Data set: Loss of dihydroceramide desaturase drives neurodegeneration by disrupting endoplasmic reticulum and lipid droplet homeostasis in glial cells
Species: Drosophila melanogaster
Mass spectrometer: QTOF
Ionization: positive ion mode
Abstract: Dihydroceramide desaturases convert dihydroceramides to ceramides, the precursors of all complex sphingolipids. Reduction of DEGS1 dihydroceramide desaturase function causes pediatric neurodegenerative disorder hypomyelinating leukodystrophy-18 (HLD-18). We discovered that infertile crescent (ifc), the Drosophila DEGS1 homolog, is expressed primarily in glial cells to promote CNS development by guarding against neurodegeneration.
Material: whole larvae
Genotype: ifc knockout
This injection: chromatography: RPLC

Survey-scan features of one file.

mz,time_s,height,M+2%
507.042,82,1.9e3,-
387.087,82,1.7e3,-
385.953,82,1.6e3,-
296.024,82,1.6e3,-
206.940,82,1.3e3,-
569.067,82,1.3e3,-
827.178,82,1.3e3,-
198.974,82,1.2e3,-
142.948,82,8.8e3,-
173.139,82,8.1e3,-
352.055,82,5.3e3,-
765.180,82,3.9e3,47
374.038,82,3.5e3,-
559.038,82,2.2e3,-
543.022,82,2.1e3,-
254.941,82,1.9e3,-
266.011,82,1.6e3,-
60.080,82,1.4e3,-
549.010,82,1.3e3,-
481.022,83,5.9e3,72
82.945,83,5.0e3,-
538.983,83,2.4e3,-
231.145,83,2.1e3,-
222.888,83,2.1e3,-
540.979,83,2.1e3,-
343.967,83,2.0e3,-
271.965,83,1.8e3,-
285.996,83,1.6e3,-
600.982,83,1.5e3,-
201.170,83,1.4e3,-
177.024,83,7.4e3,-
96.921,83,6.6e3,-
151.048,83,5.4e3,-
87.044,83,5.2e3,-
98.918,83,3.2e3,-
155.042,83,2.9e3,-
164.008,83,2.9e3,-
498.994,83,2.6e3,-
207.972,83,2.6e3,-
192.159,83,2.4e3,-
556.952,83,1.7e3,-
158.922,83,1.7e3,-
232.897,83,1.6e3,-
198.160,83,1.4e3,-
823.138,83,1.4e3,-
279.988,83,1.2e3,-
101.071,84,4.6e3,-
185.990,84,3.5e3,-
258.980,84,2.2e3,-
188.035,84,2.2e3,-
534.147,84,2.0e3,-
554.955,84,1.8e3,-
334.209,84,1.6e3,-
214.140,84,1.5e3,-
112.895,84,8.3e3,-
214.006,84,7.0e3,-
236.997,84,3.9e3,-
114.893,84,3.8e3,-
496.996,84,3.7e3,-
152.032,84,3.5e3,-
274.953,84,1.8e3,-
254.019,84,1.6e3,-
287.939,84,1.6e3,-
134.019,85,5.3e3,-
229.980,85,3.7e3,-
347.094,85,2.5e3,-
276.001,85,2.4e3,-
150.013,85,2.4e3,-
224.027,85,2.0e3,-
306.081,85,1.9e3,-
201.964,85,1.9e3,-
556.122,85,1.8e3,-
132.987,85,1.6e3,-
476.135,85,1.6e3,-
245.953,85,1.5e3,-
225.033,85,1.4e3,-
346.050,85,1.3e3,-
572.096,85,1.2e3,-
449.067,85,5.1e3,-
196.877,85,3.4e3,-
170.061,85,3.1e3,-
533.157,85,2.8e3,-
200.974,85,2.7e3,-
120.966,85,2.4e3,-
568.162,85,2.1e3,-
506.140,85,1.9e3,-
781.154,85,1.9e3,-
216.948,85,1.9e3,-
223.946,85,1.8e3,-
457.010,85,1.5e3,-
512.970,85,1.4e3,-
140.068,86,7.8e3,-
185.032,86,3.7e3,-
501.038,86,3.5e3,-
178.992,86,3.3e3,-
205.068,86,3.2e3,-
244.012,86,2.7e3,-
455.012,86,2.6e3,-
133.059,86,2.4e3,-
502.151,86,2.3e3,-
219.026,86,2.1e3,-
252.972,86,2.1e3,-
178.023,86,2.0e3,-
535.126,86,1.9e3,-
227.138,86,1.7e3,-
313.053,86,1.6e3,-
315.104,86,1.3e3,-
528.106,86,1.3e3,-
149.992,86,1.3e3,-
549.131,86,1.3e3,-
242.018,86,7.5e3,-
380.131,86,7.4e3,-
120.064,86,7.0e3,-
162.050,86,4.8e3,-
180.003,86,3.8e3,-
208.982,86,2.9e3,-
322.055,86,2.0e3,-
152.054,86,1.7e3,-
246.938,86,1.5e3,-
120.003,86,1.4e3,-
297.078,86,1.3e3,-
328.085,86,1.2e3,-
90.054,87,6.8e3,-
193.007,87,6.8e3,-
138.053,87,5.6e3,-
200.066,87,3.9e3,-
147.044,87,3.8e3,-
214.990,87,3.3e3,-
222.988,87,2.4e3,-
191.982,87,2.0e3,-
190.050,87,1.9e3,-
189.131,87,1.8e3,-
124.047,87,1.5e3,-
260.053,87,7.4e3,-
216.014,87,6.8e3,-
347.118,87,3.6e3,-
230.964,87,2.7e3,-
175.000,87,2.5e3,-
192.073,87,2.3e3,-
204.086,87,2.3e3,-
363.070,87,2.2e3,-
269.090,87,1.9e3,-
265.034,87,1.9e3,-
345.063,87,1.8e3,-
257.994,87,1.7e3,-
329.080,87,1.6e3,-
112.051,87,1.6e3,-
432.171,87,1.4e3,-
110.035,87,1.3e3,-
133.032,88,7.4e3,-
210.050,88,6.7e3,-
70.065,88,6.4e3,-
104.054,88,6.4e3,-
159.027,88,4.3e3,-
56.049,88,3.4e3,-
232.155,88,3.4e3,-
247.043,88,3.3e3,-
249.061,88,3.2e3,-
98.059,88,3.0e3,-
251.137,88,2.4e3,-
263.138,88,1.8e3,-
72.080,88,1.7e3,-
231.988,88,1.5e3,-
336.069,88,1.2e3,-
209.091,88,1.2e3,-
150.058,88,8.4e3,-
77.037,88,7.1e3,-
373.136,88,4.4e3,-
226.024,88,3.4e3,-
415.101,88,2.9e3,-
159.092,88,2.5e3,-
474.218,88,2.2e3,-
69.069,88,2.2e3,-
263.016,88,1.7e3,-
215.139,88,1.6e3,-
270.096,88,1.4e3,-
143.072,88,1.3e3,-
261.057,89,6.7e3,-
131.051,89,6.6e3,-
146.059,89,4.7e3,-
105.045,89,2.9e3,-
213.123,89,2.9e3,-
79.053,89,2.0e3,-
425.110,89,1.8e3,-
88.021,89,1.6e3,-
292.117,89,1.5e3,-
216.084,89,1.4e3,-
406.130,89,1.3e3,-
277.104,89,6.3e3,-
377.145,89,5.1e3,-
184.979,89,3.9e3,-
200.954,89,3.8e3,-
178.972,89,2.9e3,-
218.043,89,2.7e3,-
264.081,89,2.6e3,-
121.030,89,2.4e3,-
144.079,89,2.2e3,-
246.177,89,2.0e3,-
321.132,89,2.0e3,-
390.153,89,1.8e3,-
159.111,89,1.6e3,-
194.945,89,1.6e3,-
280.056,89,1.6e3,-
152.068,89,1.6e3,-
267.109,89,1.3e3,-
181.094,89,1.3e3,-
135.002,90,7.8e3,-
173.078,90,7.1e3,-
261.132,90,5.2e3,-
162.997,90,4.7e3,-
107.048,90,4.5e3,-
180.088,90,4.5e3,-
239.147,90,3.4e3,-
150.977,90,3.0e3,-
93.068,90,2.3e3,-
202.107,90,2.2e3,-
289.089,90,1.8e3,-
305.064,90,1.7e3,-
202.070,90,1.7e3,-
267.078,90,1.6e3,-
181.025,90,1.5e3,-
111.054,90,4.9e3,-
151.096,90,3.9e3,-
327.191,90,3.7e3,-
232.159,90,3.7e3,-
89.059,90,3.0e3,-
245.095,90,2.8e3,-
142.026,90,2.2e3,-
401.145,90,2.2e3,-
260.187,90,2.2e3,-
189.051,90,1.8e3,-
428.036,90,1.8e3,-
346.062,90,1.5e3,-
171.148,91,7.9e3,-
148.115,91,4.0e3,-
114.100,91,3.6e3,-
109.064,91,2.6e3,-
216.039,91,2.4e3,-
240.060,91,1.6e3,-
104.999,91,1.5e3,-
80.048,91,1.5e3,-
100.020,91,5.9e3,-
122.065,91,2.3e3,-
311.160,91,2.2e3,-
94.042,91,1.5e3,-
96.064,91,1.3e3,-
81.044,92,5.3e3,-
189.988,92,1.3e3,-
220.933,92,1.9e3,-
158.959,93,1.9e3,-
159.157,93,1.6e3,-
227.133,93,1.3e3,-
526.361,93,3.0e3,-
122.095,94,4.3e3,-
599.389,94,3.1e3,-
425.214,94,1.9e3,-
172.150,94,1.6e3,-
194.032,94,8.1e3,-
258.074,94,6.7e3,-
146.117,94,4.9e3,-
261.128,94,4.8e3,-
229.155,94,4.8e3,-
205.126,94,4.4e3,-
179.068,94,4.3e3,-
262.049,94,4.1e3,-
277.105,94,3.0e3,-
124.086,94,2.7e3,-
131.051,94,2.7e3,-
86.059,94,2.5e3,-
236.052,94,2.3e3,-
206.099,94,1.9e3,-
300.200,94,1.7e3,-
79.054,94,1.6e3,-
216.041,94,1.6e3,-
163.116,95,5.1e3,-
125.000,95,3.0e3,-
90.055,95,3.0e3,-
81.068,95,1.7e3,-
131.068,95,1.6e3,-
221.122,95,1.5e3,-
144.080,95,1.3e3,-
123.055,95,8.2e3,-
149.074,95,7.0e3,-
260.187,95,3.8e3,-
391.186,95,3.0e3,-
298.097,95,2.6e3,-
122.067,95,2.3e3,-
246.179,95,1.9e3,-
238.105,95,1.3e3,-
279.138,96,6.6e3,-
422.183,96,5.5e3,17
111.055,96,3.8e3,-
331.205,96,3.1e3,-
266.738,96,2.8e3,-
304.212,96,2.5e3,-
454.184,96,2.2e3,-
321.147,96,2.0e3,-
267.128,96,1.9e3,-
245.096,96,1.8e3,-
413.168,96,1.7e3,-
219.137,96,1.5e3,-
289.221,96,1.4e3,-
159.160,96,1.3e3,-
229.083,96,1.3e3,-
460.140,96,8.0e3,16
265.131,96,7.9e3,-
204.066,96,7.3e3,-
531.463,96,6.6e3,-
210.112,96,5.8e3,-
679.416,96,5.8e3,-
302.122,96,5.5e3,-
438.210,96,2.6e3,-
380.256,96,2.1e3,-
191.084,96,1.8e3,-
209.164,96,1.8e3,-
229.103,96,1.8e3,-
209.138,96,1.8e3,-
297.216,96,1.5e3,-
139.096,96,1.2e3,-
444.165,97,7.4e3,-
343.130,97,6.3e3,27
138.090,97,4.2e3,-
441.788,97,3.5e3,-
416.227,97,3.4e3,-
314.280,97,3.3e3,-
882.567,97,3.0e3,-
418.154,97,1.9e3,-
135.101,97,1.8e3,-
373.067,97,1.6e3,-
201.110,97,1.5e3,-
450.153,97,1.3e3,-
223.156,97,1.3e3,-
99.080,97,1.3e3,-
296.187,97,1.2e3,-
266.236,97,7.6e3,-
213.111,97,4.1e3,-
328.296,97,4.0e3,-
245.136,97,3.2e3,-
412.196,97,1.8e3,-
453.343,97,1.4e3,-
352.228,97,1.3e3,-
289.157,97,1.3e3,-
287.146,98,5.3e3,-
115.084,98,3.6e3,-
194.118,98,2.6e3,-
549.400,98,2.6e3,-
144.044,98,2.5e3,-
265.163,98,2.2e3,-
191.128,98,2.1e3,-
84.061,98,1.8e3,-
123.091,98,1.7e3,-
266.159,98,1.6e3,-
1036.265,98,1.3e3,-
286.199,98,1.5e3,-
336.231,98,1.3e3,-
288.217,99,5.2e3,-
189.176,99,4.9e3,-
88.076,99,3.8e3,-
332.240,99,3.2e3,-
172.094,99,6.4e3,-
332.243,99,3.2e3,-
259.151,99,2.6e3,-
98.060,99,1.9e3,-
195.144,99,1.4e3,-
142.115,99,1.3e3,-
57.033,100,2.9e3,-
129.102,100,1.8e3,-
123.087,100,1.7e3,-
146.165,100,1.3e3,-
81.044,100,3.7e3,-
441.189,100,3.1e3,-
106.086,100,3.0e3,-
215.674,100,2.6e3,-
388.304,100,2.2e3,-
139.050,100,1.5e3,-
112.086,101,7.0e3,-
174.160,101,4.2e3,-
148.097,101,3.7e3,-
174.135,101,3.8e3,-
231.158,101,1.7e3,-
271.151,102,4.5e3,-
249.170,102,4.0e3,-
239.115,102,3.8e3,-
232.140,102,5.7e3,-
151.116,102,2.2e3,-
195.124,102,1.9e3,-
160.181,102,1.6e3,-
299.146,102,1.4e3,-
217.107,103,8.7e3,-
239.089,103,3.2e3,-
255.063,103,2.5e3,-
173.082,103,2.2e3,-
302.232,103,1.6e3,-
781.365,103,1.3e3,-
242.124,103,3.7e3,-
911.502,103,2.5e3,-
903.508,103,2.4e3,-
916.160,103,1.9e3,-
143.117,103,1.7e3,-
131.089,103,1.3e3,-
